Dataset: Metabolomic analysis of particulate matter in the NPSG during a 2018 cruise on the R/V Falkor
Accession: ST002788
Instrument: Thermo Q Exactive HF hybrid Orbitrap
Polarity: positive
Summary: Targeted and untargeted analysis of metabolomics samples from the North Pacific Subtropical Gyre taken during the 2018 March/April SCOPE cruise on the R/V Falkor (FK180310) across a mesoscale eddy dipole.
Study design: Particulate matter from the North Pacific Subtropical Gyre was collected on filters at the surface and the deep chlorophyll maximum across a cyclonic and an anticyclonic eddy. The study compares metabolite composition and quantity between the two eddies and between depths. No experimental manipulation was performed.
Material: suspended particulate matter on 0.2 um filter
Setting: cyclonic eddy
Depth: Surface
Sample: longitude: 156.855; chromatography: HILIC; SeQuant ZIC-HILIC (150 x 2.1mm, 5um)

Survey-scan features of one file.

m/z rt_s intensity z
115.557 701 4.7e4 -
140.015 701 4.2e4 -
304.212 702 4.7e4 -
127.112 702 4.5e4 -
308.207 702 4.0e4 -
390.249 703 4.8e4 -
107.050 703 3.7e4 -
94.546 706 2.8e5 -
181.170 706 1.8e5 -
95.050 706 8.5e4 -
98.995 706 7.6e4 -
374.217 706 6.9e4 -
360.238 706 5.6e4 -
137.060 706 5.6e4 -
222.149 706 5.3e4 -
87.056 706 5.3e4 -
60.058 706 4.4e4 -
159.117 706 4.4e4 -
214.108 706 4.2e4 -
404.264 706 3.9e4 -
200.128 706 3.8e4 -
147.081 706 3.8e4 -
268.154 706 3.7e4 -
187.097 706 8.7e4 -
135.117 706 8.1e4 -
418.244 706 5.4e4 -
295.191 706 4.8e4 -
241.004 706 4.2e4 -
139.087 706 4.0e4 -
165.128 707 6.5e4 -
220.118 707 5.8e4 -
226.107 707 5.5e4 -
346.186 707 4.6e4 -
161.014 707 4.5e4 -
450.270 708 4.2e4 -
83.086 709 4.7e4 -
184.105 709 4.6e4 -
300.181 709 4.3e4 -
318.155 709 4.0e4 -
273.170 710 4.1e4 -
143.154 711 4.3e4 -
438.998 712 4.2e4 -
94.546 713 2.7e5 -
221.023 713 1.1e5 -
272.186 713 4.4e4 -
149.133 713 4.4e4 -
120.973 714 4.6e4 -
167.143 714 4.2e4 -
103.087 715 1.1e5 -
112.084 715 5.9e4 -
117.103 715 5.3e4 -
183.078 715 4.5e4 -
126.092 715 4.4e4 -
285.133 715 4.0e4 -
337.205 716 4.9e4 -
352.980 717 6.2e4 -
439.995 717 4.4e4 -
183.113 717 4.3e4 -
350.217 718 1.1e5 -
163.075 718 6.9e4 -
366.212 718 6.5e4 -
228.160 718 6.0e4 -
223.987 718 5.6e4 -
240.123 718 3.9e4 -
362.217 719 1.6e5 -
185.117 719 1.2e5 -
131.070 719 8.1e4 -
115.123 719 6.7e4 -
299.149 719 6.4e4 -
300.181 719 4.5e4 -
378.249 719 4.5e4 -
153.102 719 4.4e4 -
132.102 720 2.9e5 -
91.055 720 2.4e5 -
163.033 720 1.3e5 -
143.067 720 7.3e4 -
436.254 720 6.7e4 -
202.108 720 5.6e4 -
251.164 720 4.9e4 -
141.014 720 4.8e4 -
308.207 720 4.6e4 -
218.103 720 4.4e4 -
172.116 720 4.3e4 -
432.259 720 4.1e4 -
113.060 721 2.6e5 -
171.102 721 2.3e5 -
181.122 721 1.9e5 -
201.112 721 1.1e5 -
186.113 721 1.1e5 -
346.223 721 8.7e4 -
313.144 721 6.6e4 -
241.155 721 6.3e4 -
143.070 721 5.5e4 -
278.212 721 4.8e4 -
244.191 721 4.7e4 -
138.066 721 4.7e4 -
154.005 721 4.6e4 -
289.165 721 4.5e4 -
327.180 721 4.0e4 -
294.155 721 3.9e4 -
216.123 721 3.7e4 -
184.097 721 3.7e4 -
152.036 722 7.6e4 -
294.191 722 6.5e4 -
315.180 722 5.9e4 -
360.202 722 5.2e4 -
207.138 722 5.1e4 -
344.207 722 4.9e4 -
143.107 722 4.6e4 -
184.105 722 4.4e4 -
85.077 722 4.3e4 -
237.112 722 4.0e4 -
173.117 723 4.6e4 -
254.999 723 4.1e4 -
153.127 724 5.2e4 -
84.081 724 4.5e4 -
408.259 725 4.6e4 -
212.136 725 3.9e4 -
112.087 725 4.3e4 -
221.117 725 4.2e4 -
119.069 725 4.1e4 -
113.096 726 4.1e4 -
352.233 728 6.2e4 -
172.133 728 6.2e4 -
85.065 728 5.9e4 -
280.176 728 5.6e4 -
140.107 728 5.0e4 -
390.249 728 4.4e4 -
226.108 728 4.1e4 -
276.181 729 1.1e5 -
197.154 729 7.7e4 -
285.030 729 6.4e4 -
183.036 729 5.4e4 -
222.149 729 5.0e4 -
273.170 729 4.7e4 -
127.112 729 4.4e4 -
149.117 730 4.0e4 -
215.128 731 1.5e5 -
290.196 731 8.6e4 -
133.101 731 8.0e4 -
196.097 731 7.4e4 -
151.148 731 5.9e4 -
167.071 731 5.8e4 -
173.081 731 5.6e4 -
295.191 731 4.9e4 -
241.004 731 4.7e4 -
376.197 731 4.4e4 -
336.326 731 4.0e4 -
318.155 731 3.9e4 -
145.934 731 3.7e4 -
101.060 732 2.2e5 -
245.139 732 6.8e4 -
160.097 732 5.3e4 -
450.270 732 4.4e4 -
299.185 732 4.3e4 -
330.191 732 4.0e4 -
268.154 732 3.9e4 -
227.091 732 3.8e4 -
247.167 732 3.8e4 -
286.165 733 4.6e4 -
87.056 733 4.4e4 -
100.087 733 4.1e4 -
167.061 733 4.1e4 -
259.008 733 4.1e4 -
348.238 733 3.9e4 -
147.117 734 6.5e4 -
294.155 734 5.2e4 -
219.989 734 4.6e4 -
102.067 734 4.1e4 -
192.138 734 3.9e4 -
237.987 735 1.9e5 -
306.155 735 7.5e4 -
394.244 735 6.6e4 -
139.087 735 5.2e4 -
272.186 735 4.5e4 -
149.117 735 4.4e4 -
304.212 737 5.2e4 -
233.981 738 8.3e4 -
212.986 738 7.2e4 -
225.149 738 5.9e4 -
410.239 738 4.9e4 -
123.117 739 1.6e5 -
334.222 739 6.8e4 -
253.965 739 6.2e4 -
338.217 739 5.7e4 -
232.118 739 4.7e4 -
230.175 739 4.3e4 -
126.092 739 3.8e4 -
94.546 740 2.6e5 -
242.139 740 7.4e4 -
190.957 740 5.1e4 -
195.974 741 8.1e4 -
390.249 741 4.8e4 -
278.212 742 4.2e4 -
360.238 743 5.3e4 -
264.181 743 4.4e4 -
501.914 743 3.8e4 -
95.050 744 8.3e4 -
238.988 744 8.1e4 -
261.134 744 5.2e4 -
327.180 744 4.2e4 -
237.112 744 3.7e4 -
274.165 745 1.2e5 -
153.127 745 4.9e4 -
396.037 745 4.8e4 -
173.117 745 3.9e4 -
319.195 745 3.9e4 -
244.191 745 5.0e4 -
346.186 745 4.6e4 -
105.954 745 3.8e4 -
149.060 746 5.5e4 -
84.081 747 4.2e4 -
226.108 748 4.9e4 -
147.077 750 4.3e4 -
94.546 751 2.6e5 -
172.116 751 4.5e4 -
272.186 751 4.0e4 -
95.546 751 3.9e4 -
278.212 751 3.8e4 -
157.086 752 1.3e5 -
129.091 752 8.5e4 -
223.987 752 6.1e4 -
360.202 752 5.4e4 -
271.190 752 4.3e4 -
275.149 752 4.3e4 -
285.133 752 4.2e4 -
289.165 752 4.2e4 -
169.046 752 4.0e4 -
241.004 752 3.9e4 -
287.149 753 4.6e4 -
354.940 753 4.2e4 -
216.123 753 4.1e4 -
404.264 753 3.9e4 -
223.097 753 3.9e4 -
109.076 754 1.7e5 -
269.035 754 1.2e5 -
235.913 754 1.1e5 -
103.087 754 9.8e4 -
157.980 754 7.3e4 -
128.954 754 6.6e4 -
152.082 754 6.0e4 -
244.118 754 4.6e4 -
139.087 754 4.5e4 -
408.259 754 4.3e4 -
286.165 754 4.1e4 -
107.050 755 4.3e4 -
376.197 755 4.2e4 -
101.026 755 8.6e4 -
94.546 756 3.0e5 -
113.096 756 4.3e4 -
106.038 756 3.9e4 -
215.164 758 9.3e4 -
220.118 758 4.6e4 -
147.081 758 4.3e4 -
450.270 758 4.0e4 -
318.155 759 4.3e4 -
403.135 760 5.8e4 -
368.228 760 3.8e4 -
125.020 761 4.2e4 -
410.239 761 4.0e4 -
273.170 761 3.9e4 -
95.050 762 8.6e4 -
115.557 762 4.9e4 -
85.077 763 2.1e5 -
89.072 763 1.8e5 -
103.087 763 1.7e5 -
112.087 763 1.4e5 -
140.082 763 1.4e5 -
113.071 763 1.2e5 -
112.051 763 6.4e4 -
84.045 763 5.7e4 -
259.118 763 4.2e4 -
147.077 763 4.1e4 -
165.064 765 1.4e5 -
118.035 765 7.9e4 -
434.238 765 4.1e4 -
295.190 765 4.0e4 -
149.117 765 5.2e4 -
167.047 766 1.2e5 -
232.118 766 5.0e4 -
289.165 766 4.1e4 -
167.013 767 9.2e4 -
112.062 767 5.6e4 -
228.131 767 4.2e4 -
232.155 768 8.4e4 -
209.154 768 5.8e4 -
143.107 768 4.5e4 -
231.116 768 4.3e4 -
280.176 769 5.5e4 -
224.037 769 5.3e4 -
122.105 769 4.2e4 -
254.999 769 3.9e4 -
167.107 770 2.0e5 -
227.212 770 4.8e4 -
153.102 770 4.5e4 -
219.989 770 4.0e4 -
183.078 770 3.9e4 -
124.084 771 1.5e5 -
182.024 771 1.3e5 -
390.212 771 6.0e4 -
378.249 771 4.6e4 -
337.205 771 4.1e4 -
320.207 772 1.6e5 -
364.233 772 1.2e5 -
169.122 772 8.0e4 -
153.127 772 5.1e4 -
111.067 772 4.7e4 -
192.062 773 1.3e5 -
184.057 773 4.9e4 -
434.239 773 4.0e4 -
153.033 774 8.7e4 -
126.092 774 4.8e4 -
167.143 774 4.4e4 -
154.086 775 1.1e5 -
85.077 775 1.1e5 -
131.082 775 8.8e4 -
173.081 775 4.4e4 -
183.113 775 4.2e4 -
169.050 775 8.3e4 -
90.092 775 8.1e4 -
118.123 775 6.5e4 -
240.123 775 4.2e4 -
243.159 775 3.9e4 -
282.970 776 7.4e4 -
229.107 776 5.0e4 -
106.066 776 5.0e4 -
369.050 777 1.1e5 -
95.050 777 8.2e4 -
327.993 777 7.3e4 -
112.084 777 6.0e4 -
207.102 777 5.1e4 -
418.244 777 4.8e4 -
221.117 777 4.5e4 -
376.197 777 3.7e4 -
94.546 778 2.6e5 -
155.107 778 2.1e5 -
348.967 778 1.7e5 1
209.048 778 1.0e5 -
269.139 778 8.8e4 -
281.920 778 6.7e4 -
313.165 778 5.4e4 -
290.269 778 5.2e4 -
354.940 778 4.1e4 -
98.061 779 7.9e4 -
191.107 779 5.7e4 -
253.180 779 5.4e4 -
185.154 779 5.0e4 -
222.149 779 4.5e4 -
158.154 780 9.2e4 -
226.144 780 5.0e4 -
149.133 780 4.6e4 -
115.557 780 4.5e4 -
119.069 780 4.1e4 -
198.149 781 6.1e4 -
167.071 782 7.8e4 -
226.107 782 5.4e4 -
142.939 783 4.9e4 -
130.159 784 9.4e4 -
256.264 784 6.7e4 -
97.040 784 5.7e4 -
251.164 784 5.1e4 -
111.039 785 2.3e5 -
103.956 786 9.4e4 -
225.112 787 1.3e5 -
882.486 787 7.9e4 -
512.843 787 6.8e4 -
232.991 788 2.6e5 -
370.939 788 2.2e5 -
651.499 788 1.4e5 -
683.830 788 8.5e4 -
875.445 788 7.9e4 -
152.047 788 6.3e4 -
334.972 788 6.0e4 -
482.002 788 5.2e4 -
699.908 789 2.6e5 -
364.013 789 2.0e5 -
369.955 789 1.8e5 -
577.973 789 1.4e5 -
678.887 789 1.3e5 -
513.894 789 1.3e5 -
237.149 789 9.7e4 -
147.984 789 8.8e4 -
463.926 789 7.5e4 -
627.837 789 6.9e4 -
192.102 789 6.2e4 -
765.495 790 2.9e5 1
249.020 790 2.7e5 -
510.846 790 2.0e5 -
880.489 790 1.9e5 -
135.032 790 1.9e5 -
345.989 790 1.9e5 -
395.950 790 1.7e5 -
139.112 790 1.7e5 -
814.902 790 1.5e5 -
464.877 790 1.4e5 -
436.879 790 1.0e5 -
626.889 790 8.4e4 -
699.808 790 7.6e4 -
251.916 790 6.6e4 -
177.054 790 6.6e4 -
